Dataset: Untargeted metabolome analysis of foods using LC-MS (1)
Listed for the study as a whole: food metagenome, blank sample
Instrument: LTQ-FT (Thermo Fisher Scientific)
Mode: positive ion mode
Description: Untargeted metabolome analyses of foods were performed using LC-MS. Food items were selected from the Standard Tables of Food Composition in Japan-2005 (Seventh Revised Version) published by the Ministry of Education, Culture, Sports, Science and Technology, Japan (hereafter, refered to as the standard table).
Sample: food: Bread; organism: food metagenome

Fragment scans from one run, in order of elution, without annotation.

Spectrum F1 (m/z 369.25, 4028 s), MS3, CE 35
    211.0258,6347
    228.8989,786
    239.1100,1741
    241.1465,350
    333.2014,7631
    351.3367,9999

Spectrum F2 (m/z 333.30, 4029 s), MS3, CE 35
    120.9677,970
    162.9065,962
    179.0543,666
    181.1579,2398
    190.9664,367
    204.9897,1147
    207.2982,456
    219.1128,1931
    221.0281,724
    222.9667,648
    225.1957,2856
    233.3388,682
    259.2849,517
    261.1812,305
    277.1162,599
    287.3487,1688
    289.0657,977
    297.4777,362
    303.5396,1121
    305.1706,906
    313.2466,752
    315.3066,9999

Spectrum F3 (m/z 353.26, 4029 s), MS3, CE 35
    195.1214,627
    213.0067,567
    317.3380,3479
    335.2470,9999

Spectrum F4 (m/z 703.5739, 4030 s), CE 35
    337.3630,763
    339.3689,311
    369.3605,881
    370.3048,2245
    371.2466,2165
    372.2137,2319
    373.2291,9999
    386.8282,334
    583.5546,388
    626.1995,907
    670.0513,355
    685.5023,9335

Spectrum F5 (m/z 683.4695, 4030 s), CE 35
    317.1896,1230
    335.2293,832
    353.2437,9999
    369.3367,402
    664.9357,440

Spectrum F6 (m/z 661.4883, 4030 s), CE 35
    186.0370,4804
    351.2432,2189
    378.4082,5131
    386.3162,6181
    388.2473,6332
    457.3061,3801
    504.5767,1330
    517.9919,3293
    545.5512,3366
    549.4488,1456
    600.1552,2893
    604.3765,1774
    619.4816,4992
    626.5200,2595
    627.5076,3049
    644.5469,9999

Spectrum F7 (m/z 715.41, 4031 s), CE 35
    227.0471,440
    349.2308,1669
    366.3342,308
    367.2404,1766
    384.3513,1443
    385.1472,9999
    386.1611,372
    443.1575,742
    557.0839,655
    570.2006,336
    587.1240,7187
    588.1841,2425

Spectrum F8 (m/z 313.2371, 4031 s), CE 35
    277.2708,621
    295.2380,9999

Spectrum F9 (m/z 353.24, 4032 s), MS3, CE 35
    195.0363,816
    223.1127,809
    317.3413,5053
    335.2468,9999

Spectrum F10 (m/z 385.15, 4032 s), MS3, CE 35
    227.0105,1477
    244.9734,323
    331.2455,341
    349.2510,5698
    367.1387,9999

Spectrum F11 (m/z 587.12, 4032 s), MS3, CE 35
    367.0643,882
    385.2150,9999

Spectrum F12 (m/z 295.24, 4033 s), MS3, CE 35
    139.0250,616
    165.1565,304
    259.3531,633
    277.1898,9999

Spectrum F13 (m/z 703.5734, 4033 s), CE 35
    298.2419,358
    337.2261,313
    370.3748,1119
    373.2433,6796
    459.2472,495
    520.5193,803
    537.8951,947
    593.7940,385
    626.2050,1611
    636.6348,1138
    673.9542,478
    685.5717,9999

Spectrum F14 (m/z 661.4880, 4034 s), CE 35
    213.2494,2250
    245.1556,2386
    247.8735,2600
    272.3401,4116
    298.2563,2219
    326.9736,2091
    345.3851,1880
    389.0881,4016
    419.4124,1605
    450.5351,4624
    468.9783,1398
    488.9497,1881
    502.7739,2937
    530.4357,2856
    567.0008,3210
    573.1557,3432
    603.5305,4223
    617.9828,2411
    619.9769,1454
    626.4606,2434
    637.2676,9999
    644.2531,8266

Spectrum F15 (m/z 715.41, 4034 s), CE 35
    227.0113,547
    349.1447,1955
    367.1489,1555
    385.1292,9999
    443.1552,779
    557.1118,476
    570.2027,428
    587.1321,7001
    588.2629,1723
    696.2870,301

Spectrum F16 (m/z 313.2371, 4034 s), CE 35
    277.3857,814
    295.1652,9999

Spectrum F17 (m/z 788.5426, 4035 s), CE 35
    482.0651,405
    603.6273,9999
    608.0257,1059
    625.4212,822
    733.5318,347
    752.2592,3957

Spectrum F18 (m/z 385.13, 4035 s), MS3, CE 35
    227.0698,1693
    257.0902,550
    331.1866,685
    349.1451,7367
    366.7246,1573
    367.3432,9999

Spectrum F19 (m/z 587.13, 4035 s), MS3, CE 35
    349.2203,731
    367.1786,1290
    385.2225,9999

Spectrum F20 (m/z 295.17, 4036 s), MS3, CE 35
    139.0809,686
    259.1222,304
    277.2435,9999

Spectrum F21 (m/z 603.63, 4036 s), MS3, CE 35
    245.0428,1813
    263.0230,3479
    265.2458,9999
    319.0079,1296
    319.6468,4152
    321.5840,1510
    324.8901,2418
    325.7083,5439
    337.5313,2585
    341.4797,6313
    529.6370,1557

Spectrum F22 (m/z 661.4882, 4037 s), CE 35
    298.2184,2688
    313.0042,4045
    386.4000,2776
    392.3474,2092
    427.2096,8163
    439.3700,4411
    446.1117,2184
    448.2952,9999
    489.3697,1914
    498.9444,2346
    500.2526,7636
    503.2602,3574
    534.4302,2274
    610.5130,8930
    611.1625,3183
    616.1733,5107
    618.8444,5043
    626.9280,7665
    640.0430,3198
    643.3348,2425
    644.5316,6581
    647.7354,4038

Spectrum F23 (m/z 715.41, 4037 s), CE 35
    227.0914,747
    349.1179,2250
    367.2397,1728
    384.4564,1878
    385.1963,9999
    386.2223,327
    443.1796,631
    557.1058,504
    569.9147,859
    586.5823,679
    587.1982,6015
    588.1470,2286
    697.3289,351

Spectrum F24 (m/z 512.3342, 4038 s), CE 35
    183.9785,7299
    494.3583,9999

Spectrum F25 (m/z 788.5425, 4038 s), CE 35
    482.0940,454
    595.1059,562
    603.5018,9999
    608.2384,388
    624.7833,453
    625.5123,724
    752.1638,3674

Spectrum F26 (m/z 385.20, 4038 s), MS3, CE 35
    227.0897,1285
    244.8393,334
    331.1216,646
    349.1665,6576
    367.1426,9999

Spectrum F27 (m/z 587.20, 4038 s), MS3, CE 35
    349.1204,430
    367.2250,796
    385.2547,9999

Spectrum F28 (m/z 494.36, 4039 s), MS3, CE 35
    180.9601,901
    183.9412,607
    219.1004,1020
    237.2368,723
    281.3225,529
    311.3431,9999
    339.6625,695
    348.2405,383
    417.3335,4963
    476.5683,328

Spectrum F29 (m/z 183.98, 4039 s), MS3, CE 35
    59.9504,1420
    86.0141,9999
    124.9328,3579
    165.9758,1144

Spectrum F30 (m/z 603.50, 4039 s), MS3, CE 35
    247.4400,4372
    265.1137,4448
    339.4579,9999
    444.9395,3022

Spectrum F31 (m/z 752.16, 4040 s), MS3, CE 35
    433.8143,589
    451.1704,577
    469.2407,724
    481.2471,412
    482.2114,9999
    595.5026,2396
    607.9750,3423
    625.4048,5971
    626.0328,834
    729.8437,580

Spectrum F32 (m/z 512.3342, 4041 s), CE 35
    183.9911,8627
    494.3955,9999

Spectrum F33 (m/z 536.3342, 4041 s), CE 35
    518.3590,9999

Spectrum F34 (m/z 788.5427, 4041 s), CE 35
    482.0651,354
    603.4919,9999
    608.1888,561
    625.3527,836
    752.2211,3029

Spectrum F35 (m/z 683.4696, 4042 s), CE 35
    292.3076,680
    318.3876,725
    335.1797,1201
    336.1537,486
    353.2657,9999
    354.2409,5537
    354.9736,603
    387.0784,376
    442.9917,814
    487.6553,331
    556.9199,989
    583.6099,431
    593.4555,314
    610.7087,1301
    611.6341,343
    637.4565,311
    666.6557,872

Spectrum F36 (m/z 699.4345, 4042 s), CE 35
    333.2671,488
    351.1393,345
    369.2794,9999
    370.2900,2149

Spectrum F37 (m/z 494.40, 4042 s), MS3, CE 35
    181.1749,724
    219.1586,719
    240.1269,308
    281.4673,1758
    311.3057,9999
    417.2129,6830
    476.5580,589

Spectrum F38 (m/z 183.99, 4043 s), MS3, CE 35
    60.0437,744
    85.9845,9999
    124.9359,4785

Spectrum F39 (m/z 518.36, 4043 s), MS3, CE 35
    184.0688,1826
    500.4384,9999

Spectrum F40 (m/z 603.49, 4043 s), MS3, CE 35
    191.1339,1046
    209.5334,3112
    247.6314,1044
    263.3802,5219
    277.4046,1379
    319.4252,9999
    321.3042,1156
    529.7150,3213

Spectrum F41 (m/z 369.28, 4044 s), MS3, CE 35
    211.1421,7450
    225.1083,356
    228.8015,1047
    239.0678,1554
    240.0595,497
    241.0774,328
    333.2365,6943
    334.2383,402
    351.2723,9999
    352.3188,607

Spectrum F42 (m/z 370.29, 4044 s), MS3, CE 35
    211.1733,2805
    212.0628,3772
    228.3336,568
    240.0215,1290
    241.2649,377
    334.1480,5805
    352.2896,9999

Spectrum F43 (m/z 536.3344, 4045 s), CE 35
    518.3463,9999

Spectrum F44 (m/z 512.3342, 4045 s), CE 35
    184.0269,9999
    494.3845,8793

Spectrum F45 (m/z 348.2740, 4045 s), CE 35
    134.9486,1296
    144.0060,770
    155.2021,557
    156.8425,2026
    172.8713,2474
    195.0711,526
    200.2139,627
    213.0345,1971
    240.2212,948
    251.0885,1038
    253.9160,1597
    270.0827,768
    275.9224,1506
    276.9983,1535
    279.2127,3164
    299.3023,5956
    311.9952,767
    313.0605,1913
    320.3991,1521
    325.7614,944
    330.2253,5473
    331.1104,9999

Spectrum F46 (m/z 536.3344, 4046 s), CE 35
    369.3575,317
    501.5334,424
    518.3541,1053
    519.3624,9999

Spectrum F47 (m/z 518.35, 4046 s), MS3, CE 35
    184.0903,2159
    500.4315,9999

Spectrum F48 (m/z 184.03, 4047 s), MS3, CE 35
    60.0981,518
    85.9933,9999
    124.9552,5746
    166.1106,857

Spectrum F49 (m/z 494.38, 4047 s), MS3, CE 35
    226.2008,427
    236.9697,787
    311.2976,9999
    417.3995,9252
    476.3332,2612
    488.8013,564

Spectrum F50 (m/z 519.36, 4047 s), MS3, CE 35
    184.1126,1398
    185.1415,825
    501.4053,9999

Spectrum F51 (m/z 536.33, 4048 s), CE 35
    518.3791,9999

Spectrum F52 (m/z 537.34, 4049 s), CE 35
    369.3229,499
    501.5261,387
    518.7359,2340
    519.4308,9999

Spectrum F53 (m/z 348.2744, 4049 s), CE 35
    139.0143,1180
    141.0627,3869
    165.2078,845
    168.8484,1216
    183.1319,904
    218.1478,1498
    222.1053,1323
    249.2497,1976
    252.9708,586
    270.9771,1705
    280.3436,1267
    281.1318,587
    284.9015,4177
    299.3195,3242
    305.7185,1134
    311.2777,1180
    312.9180,4885
    317.2914,3325
    330.2926,7592
    331.1756,9999
    332.3068,1567
    339.4105,8998

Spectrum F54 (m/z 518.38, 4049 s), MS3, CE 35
    184.1023,1875
    500.3608,9999

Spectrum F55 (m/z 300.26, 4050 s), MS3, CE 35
    254.3439,316
    264.2891,1221
    265.2325,511
    270.3643,2462
    282.2809,9999

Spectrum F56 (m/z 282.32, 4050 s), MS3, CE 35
    96.0599,392
    135.0097,662
    236.4531,300
    247.1799,334
    252.2902,3664
    264.2961,9999
    265.3464,2661

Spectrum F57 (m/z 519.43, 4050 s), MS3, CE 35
    183.8567,1576
    501.4677,9999

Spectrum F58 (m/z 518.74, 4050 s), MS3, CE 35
    184.0123,3054
    185.1922,755
    500.5375,5082
    501.5135,9999

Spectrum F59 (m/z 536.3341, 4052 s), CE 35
    378.2543,300
    518.4108,2500
    519.3624,9999

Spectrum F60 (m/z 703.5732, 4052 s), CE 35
    293.2293,648
    313.2465,582
    318.2036,1034
    339.1886,1120
    370.0250,1664
    373.3105,540
    388.3672,382
    415.1235,907
    495.4726,962
    534.8043,600
    549.0638,514
    581.3713,512
    584.6026,431
    590.2405,462
    617.1377,406
    639.0793,1429
    669.6850,525
    673.3032,1588
    685.2563,1101
    686.6119,8539
    687.5422,9999
    688.3940,1815

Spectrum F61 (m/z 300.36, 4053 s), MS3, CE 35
    264.2669,1484
    265.3316,536
    270.4256,2951
    282.3025,9999

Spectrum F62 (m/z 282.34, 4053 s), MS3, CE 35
    121.0703,662
    252.2730,4699
    254.3416,452
    264.2844,9999
    265.2930,2307

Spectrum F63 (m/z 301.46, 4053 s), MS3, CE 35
    165.9778,338
    212.3384,552
    241.2120,509
    248.2389,721
    254.3121,382
    255.4787,914
    265.4037,1304
    266.2349,437
    271.4106,1882
    283.4055,9999
